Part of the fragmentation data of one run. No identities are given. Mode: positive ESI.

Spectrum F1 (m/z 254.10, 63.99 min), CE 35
strong (>30%): 205.98 235.98
medium (5-30%): 176.06 208.05 217.95
weak (<5%): 122.01 127.93 145.93 159.96 162.04 163.94 166.11 171.96 188.00 193.92 200.09 226.15 254.16

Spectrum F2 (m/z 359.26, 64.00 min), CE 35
strong (>30%): 341.16
medium (5-30%): 296.21 323.30
weak (<5%): 173.03 193.10 219.86 243.11 251.13 255.22 271.11 298.99 313.11 316.30 317.61 341.89 343.07 344.26 350.31

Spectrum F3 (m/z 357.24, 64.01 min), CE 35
strong (>30%): 339.31
medium (5-30%): 321.28
weak (<5%): 195.03 209.03 213.12 245.23 263.10 283.06 311.11 315.80

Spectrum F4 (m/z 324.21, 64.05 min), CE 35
strong (>30%): 268.13
weak (<5%): 212.01 306.07

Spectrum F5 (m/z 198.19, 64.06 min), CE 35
strong (>30%): 68.86 80.88 82.84 92.95 94.94 96.80 106.98 113.83 121.01 180.09
medium (5-30%): 78.85 85.84 99.97 110.95 124.99 128.02 151.95 162.99

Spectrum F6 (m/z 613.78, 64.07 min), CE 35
strong (>30%): 576.50 595.13
medium (5-30%): 175.15 257.17 258.15 279.19 301.11 305.32 319.37 369.28 387.01 391.06 469.60 524.43 531.33 540.77 555.14 596.21

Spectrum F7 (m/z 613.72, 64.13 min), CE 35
strong (>30%): 216.61 327.06 455.38 481.42 483.26 536.85 555.68 567.06 586.96 594.91 595.61 596.38 613.68
medium (5-30%): 415.00 492.69 531.68 567.75 572.14

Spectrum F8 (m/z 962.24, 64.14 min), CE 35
strong (>30%): 313.26 320.90 406.09 493.42 663.25 803.78 944.15 944.88

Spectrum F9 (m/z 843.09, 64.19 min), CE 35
strong (>30%): 493.36 669.77 755.69 781.12 799.11 825.13
medium (5-30%): 293.17 301.31 635.02 720.73 758.33 781.97 783.28 804.12 811.46 820.72

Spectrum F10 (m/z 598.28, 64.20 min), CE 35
strong (>30%): 437.28 469.25 566.17
medium (5-30%): 269.19 366.17 491.34 523.32 548.41 580.24
weak (<5%): 250.02 285.61 396.14 418.51 442.98 563.33 564.59 581.33 598.05

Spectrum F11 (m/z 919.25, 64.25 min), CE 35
strong (>30%): 286.98
weak (<5%): 581.03

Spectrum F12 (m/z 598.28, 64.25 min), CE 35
strong (>30%): 437.18 469.17 566.17
medium (5-30%): 366.22 451.17 491.36 523.30 548.20 580.26
weak (<5%): 267.11 307.29 309.11 419.34 441.12 512.20 532.11 548.81 581.24

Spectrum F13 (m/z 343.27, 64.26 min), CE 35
strong (>30%): 325.23
weak (<5%): 136.98 195.08 196.11 211.12 212.09 243.04 307.26 325.96 334.34

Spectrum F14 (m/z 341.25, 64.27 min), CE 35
strong (>30%): 323.22
weak (<5%): 108.92 120.87 135.06 149.07 175.11 177.13 180.96 195.00 205.15 209.02 231.15 245.24 247.24 253.03 283.17 305.20 312.99

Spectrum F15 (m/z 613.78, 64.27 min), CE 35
strong (>30%): 235.33 306.24 483.78 494.30 503.59 521.27 534.43 539.13 541.50 555.44 567.55 569.58 582.19 594.97
medium (5-30%): 202.83 497.39 576.97 613.81

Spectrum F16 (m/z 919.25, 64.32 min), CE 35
strong (>30%): 287.13
weak (<5%): 581.12

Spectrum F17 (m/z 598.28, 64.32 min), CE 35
strong (>30%): 437.26 469.21 566.22
medium (5-30%): 366.23 523.25 548.36 580.14
weak (<5%): 268.88 275.74 394.33 419.34 438.07 451.13 491.19 581.45

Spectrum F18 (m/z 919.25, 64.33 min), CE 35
strong (>30%): 287.04
medium (5-30%): 288.05
weak (<5%): 625.69

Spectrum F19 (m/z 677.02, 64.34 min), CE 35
strong (>30%): 309.76 520.44 529.14 562.76 580.13 583.89 617.60 640.17 641.11 643.32 658.40 659.55
medium (5-30%): 335.11 373.00 460.87 538.94 547.18 619.10

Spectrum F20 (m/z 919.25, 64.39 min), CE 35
strong (>30%): 287.03

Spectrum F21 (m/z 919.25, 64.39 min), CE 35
strong (>30%): 287.02
medium (5-30%): 288.12
weak (<5%): 581.05

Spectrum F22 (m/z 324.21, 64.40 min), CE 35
strong (>30%): 268.13
weak (<5%): 212.11 306.26

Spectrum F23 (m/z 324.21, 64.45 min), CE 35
strong (>30%): 268.15
weak (<5%): 212.09 306.15

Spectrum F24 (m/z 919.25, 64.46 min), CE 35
strong (>30%): 287.00
medium (5-30%): 288.11
weak (<5%): 625.05 743.33

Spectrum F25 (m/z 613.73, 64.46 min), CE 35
strong (>30%): 325.07 466.88 521.47 555.13 595.33
medium (5-30%): 230.91 238.00 253.12 313.19 359.30 369.04 425.09 473.31 507.60 509.41 576.19 577.48 596.17

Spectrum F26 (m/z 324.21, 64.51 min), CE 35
strong (>30%): 268.11
weak (<5%): 212.11 306.26

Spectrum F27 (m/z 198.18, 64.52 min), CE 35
strong (>30%): 68.80 80.85 82.93 92.95 94.93 96.94 99.99 106.98 110.98 113.99 120.90 127.98 151.99 180.05
medium (5-30%): 66.86 78.93 85.94 124.97

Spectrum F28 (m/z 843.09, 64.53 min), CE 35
strong (>30%): 410.95 433.32 453.41 569.30 588.97 621.25 630.14 705.43 708.85 758.12 802.01 824.09 824.75 825.61
medium (5-30%): 561.97 812.96

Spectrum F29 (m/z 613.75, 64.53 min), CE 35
strong (>30%): 576.95 595.33 596.19
medium (5-30%): 302.02 328.11 391.50 410.26 427.51 482.41 533.63 544.43 549.73 555.30 566.87 570.39 579.32 581.47 613.78

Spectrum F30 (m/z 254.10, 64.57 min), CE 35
strong (>30%): 206.03 235.98
medium (5-30%): 218.11
weak (<5%): 145.96 150.11 161.89 164.02 172.02 176.03 177.81 188.10 193.98 200.07 208.18 210.12 224.15 226.09 236.98

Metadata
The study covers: Daucus carota, Capsicum annuum, Malus pumila, Brassica oleracea var. italica
Acquired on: LTQ-FT (Thermo Fisher Scientific)
Sample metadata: tissue: root; isolate: KDRI2022_SE62_KP004; organism: Daucus carota
Project: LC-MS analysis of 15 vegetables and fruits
